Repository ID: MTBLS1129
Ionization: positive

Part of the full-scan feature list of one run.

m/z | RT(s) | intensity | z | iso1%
133.087 | 140 | 5.4e3 | - | -
120.081 | 140 | 5.1e3 | - | -
634.840 | 140 | 4.6e3 | 2 | 58
116.069 | 140 | 4.0e3 | - | -
117.058 | 140 | 1.8e4 | - | -
159.092 | 140 | 1.8e4 | - | -
115.054 | 140 | 1.7e4 | - | -
132.081 | 140 | 1.7e4 | - | -
622.330 | 140 | 1.3e4 | 2 | 45
289.052 | 140 | 1.3e4 | - | -
130.064 | 140 | 1.2e4 | - | -
188.318 | 140 | 1.0e4 | - | -
142.065 | 140 | 1.0e4 | - | -
430.725 | 140 | 8.4e3 | 2 | 44
306.039 | 140 | 6.0e3 | - | -
243.044 | 140 | 5.3e3 | - | -
236.999 | 140 | 5.1e3 | - | -
373.001 | 140 | 5.1e3 | - | -
631.823 | 140 | 4.6e3 | 2 | 45
341.011 | 140 | 3.5e3 | - | -
622.077 | 140 | 1.4e4 | 2 | 83
498.064 | 140 | 9.6e3 | - | -
497.862 | 140 | 7.1e3 | - | -
145.083 | 140 | 6.1e3 | - | -
329.195 | 140 | 5.6e3 | 3 | 52
160.076 | 140 | 4.2e3 | - | -
498.464 | 140 | 3.8e3 | - | -
631.565 | 140 | 3.6e3 | - | -
815.333 | 141 | 1.7e4 | 1 | 31
498.261 | 141 | 5.9e3 | - | -
389.207 | 141 | 4.2e3 | - | -
284.068 | 141 | 3.7e3 | - | -
505.659 | 141 | 3.6e3 | - | -
590.309 | 141 | 1.2e4 | 2 | 44
589.791 | 141 | 5.0e3 | - | -
509.778 | 141 | 3.7e3 | - | -
416.246 | 141 | 8.2e3 | 1 | 16
590.563 | 141 | 7.4e3 | - | -
387.556 | 141 | 6.3e3 | 3 | 62
500.924 | 141 | 6.0e3 | 3 | 69
472.454 | 141 | 5.8e3 | - | -
472.251 | 141 | 4.6e3 | - | -
654.341 | 141 | 4.3e3 | - | -
369.536 | 141 | 4.2e3 | 3 | 39
535.876 | 141 | 3.7e3 | - | -
599.801 | 141 | 3.6e3 | - | -
708.359 | 142 | 1.2e4 | - | -
566.889 | 142 | 1.1e4 | - | -
708.111 | 142 | 8.2e3 | 2 | 113
567.095 | 142 | 8.2e3 | - | -
165.047 | 142 | 7.1e3 | - | -
399.221 | 142 | 5.9e3 | 3 | 74
574.289 | 142 | 4.4e3 | - | -
588.559 | 142 | 4.4e3 | - | -
574.683 | 142 | 3.6e3 | - | -
708.857 | 142 | 4.5e3 | - | -
574.482 | 142 | 4.5e3 | - | -
471.050 | 142 | 4.4e3 | - | -
430.242 | 142 | 1.2e4 | 3 | 66
386.628 | 142 | 1.1e4 | 2 | 36
734.299 | 142 | 8.5e3 | 1 | 38
441.333 | 142 | 8.1e3 | 1 | 30
577.262 | 143 | 9.1e3 | - | -
221.169 | 143 | 9.0e3 | - | -
475.251 | 143 | 6.7e3 | 2 | 57
257.975 | 143 | 6.6e3 | - | -
644.856 | 143 | 3.4e3 | 2 | 63
281.113 | 143 | 1.5e4 | - | -
114.091 | 143 | 1.1e4 | - | -
633.335 | 143 | 4.1e3 | - | -
360.852 | 143 | 3.9e3 | - | -
435.230 | 143 | 6.8e3 | - | -
435.487 | 143 | 5.0e3 | - | -
682.038 | 143 | 4.3e3 | 3 | 99
371.629 | 143 | 1.6e4 | 2 | 32
704.297 | 143 | 1.3e4 | - | -
534.622 | 143 | 1.2e4 | 3 | 57
401.221 | 143 | 9.4e3 | - | -
400.969 | 143 | 9.4e3 | - | -
438.259 | 143 | 9.0e3 | - | -
292.507 | 143 | 6.3e3 | 3 | 53
532.784 | 143 | 6.0e3 | 2 | 38
532.530 | 143 | 5.8e3 | 2 | 70
334.645 | 143 | 3.4e3 | - | -
351.726 | 144 | 5.7e3 | - | -
509.606 | 144 | 4.5e3 | 3 | 73
370.540 | 144 | 4.1e3 | - | -
437.258 | 144 | 1.0e4 | 2 | 38
692.709 | 144 | 3.6e3 | - | -
590.305 | 144 | 1.3e4 | - | -
472.922 | 144 | 5.3e3 | 3 | 60
505.243 | 144 | 5.0e3 | - | -
419.560 | 144 | 3.9e3 | 3 | 118
571.731 | 144 | 3.5e3 | - | -
386.209 | 145 | 1.4e4 | - | -
386.008 | 145 | 1.2e4 | - | -
590.051 | 145 | 9.3e3 | 2 | 93
386.410 | 145 | 8.9e3 | - | -
642.673 | 145 | 8.3e3 | 3 | 111
488.729 | 145 | 8.1e3 | - | -
483.009 | 145 | 7.5e3 | - | -
491.998 | 145 | 6.2e3 | - | -
491.746 | 145 | 5.3e3 | 2 | 82
590.803 | 145 | 4.1e3 | - | -
393.602 | 145 | 3.7e3 | - | -
386.611 | 145 | 3.6e3 | - | -
447.265 | 145 | 3.6e3 | - | -
655.658 | 145 | 3.4e3 | - | -
261.143 | 145 | 2.0e4 | - | -
368.227 | 145 | 6.0e3 | - | -
332.178 | 145 | 5.4e3 | - | -
676.335 | 145 | 1.3e4 | 2 | 41
269.160 | 145 | 5.8e3 | - | -
344.859 | 145 | 5.6e3 | - | -
390.186 | 145 | 4.9e3 | - | -
341.665 | 145 | 4.5e3 | - | -
341.909 | 145 | 3.9e3 | - | -
332.424 | 145 | 3.8e3 | - | -
464.571 | 146 | 1.4e4 | 3 | 69
423.745 | 146 | 7.9e3 | - | -
676.089 | 146 | 7.6e3 | 2 | 108
558.293 | 146 | 6.9e3 | - | -
455.211 | 146 | 6.3e3 | 3 | 72
126.992 | 146 | 5.8e3 | - | -
663.337 | 146 | 5.4e3 | 2 | 77
429.469 | 146 | 3.4e3 | - | -
548.859 | 146 | 3.4e3 | - | -
366.680 | 146 | 1.5e4 | - | -
282.834 | 146 | 1.4e4 | - | -
424.217 | 146 | 1.1e4 | - | -
572.291 | 146 | 5.8e3 | 3 | 74
477.216 | 146 | 5.2e3 | - | -
558.036 | 146 | 5.1e3 | 2 | 88
549.754 | 146 | 5.1e3 | 2 | 59
696.346 | 146 | 4.0e3 | - | -
429.723 | 146 | 3.8e3 | - | -
501.220 | 146 | 3.7e3 | - | -
488.567 | 146 | 1.6e4 | 3 | 76
713.371 | 146 | 1.6e4 | 2 | 78
533.870 | 146 | 7.5e3 | - | -
367.175 | 146 | 6.1e3 | - | -
667.082 | 146 | 5.7e3 | - | -
534.069 | 146 | 5.2e3 | - | -
321.128 | 146 | 4.8e3 | - | -
732.344 | 146 | 4.7e3 | - | -
666.827 | 146 | 4.6e3 | 2 | 91
533.662 | 146 | 4.6e3 | - | -
527.779 | 146 | 3.6e3 | 2 | 74
155.154 | 147 | 7.8e3 | - | -
393.885 | 147 | 7.7e3 | 3 | 53
366.925 | 147 | 7.6e3 | - | -
339.204 | 147 | 3.6e3 | - | -
255.945 | 147 | 1.4e4 | - | -
325.847 | 147 | 1.2e4 | 3 | 47
586.287 | 147 | 5.5e3 | 2 | 54
218.977 | 147 | 5.0e3 | - | -
619.263 | 147 | 4.9e3 | - | -
236.995 | 147 | 4.6e3 | - | -
391.194 | 147 | 4.1e3 | - | -
648.772 | 147 | 6.7e3 | 2 | 76
165.050 | 147 | 6.5e3 | - | -
218.974 | 147 | 5.0e3 | - | -
361.677 | 147 | 4.3e3 | - | -
659.760 | 147 | 4.0e3 | - | -
626.791 | 148 | 8.6e3 | - | -
418.193 | 148 | 5.4e3 | 2 | 41
430.846 | 148 | 5.3e3 | - | -
236.070 | 148 | 5.2e3 | - | -
431.186 | 148 | 3.7e3 | - | -
434.872 | 148 | 5.5e3 | - | -
687.328 | 148 | 1.2e4 | 2 | 80
302.185 | 148 | 4.6e3 | - | -
461.583 | 148 | 4.4e3 | - | -
319.135 | 148 | 3.5e3 | - | -
471.203 | 149 | 1.3e4 | 3 | 73
474.235 | 149 | 1.2e4 | 3 | 59
353.658 | 149 | 7.1e3 | - | -
491.289 | 149 | 4.5e3 | 3 | 79
449.863 | 149 | 3.8e3 | - | -
450.204 | 149 | 3.7e3 | - | -
355.931 | 149 | 9.7e3 | 2 | 38
356.179 | 149 | 8.1e3 | - | -
715.830 | 149 | 4.0e3 | 2 | 85
384.773 | 149 | 9.3e3 | 2 | 50
301.119 | 149 | 7.4e3 | - | -
534.748 | 149 | 6.6e3 | 1 | 33
477.559 | 149 | 1.6e4 | 3 | 75
174.021 | 149 | 9.5e3 | - | -
490.548 | 149 | 3.5e3 | - | -
460.273 | 150 | 1.9e4 | - | -
520.242 | 150 | 1.5e4 | 3 | 85
779.854 | 150 | 4.7e3 | 2 | 81
771.871 | 150 | 3.7e3 | 2 | 90
514.919 | 150 | 3.5e3 | 3 | 82
379.711 | 150 | 1.7e4 | 2 | 41
760.880 | 150 | 1.2e4 | 2 | 70
574.807 | 150 | 6.8e3 | 2 | 69
236.999 | 150 | 5.4e3 | - | -
454.242 | 150 | 6.1e3 | - | -
501.773 | 151 | 1.4e4 | 2 | 52
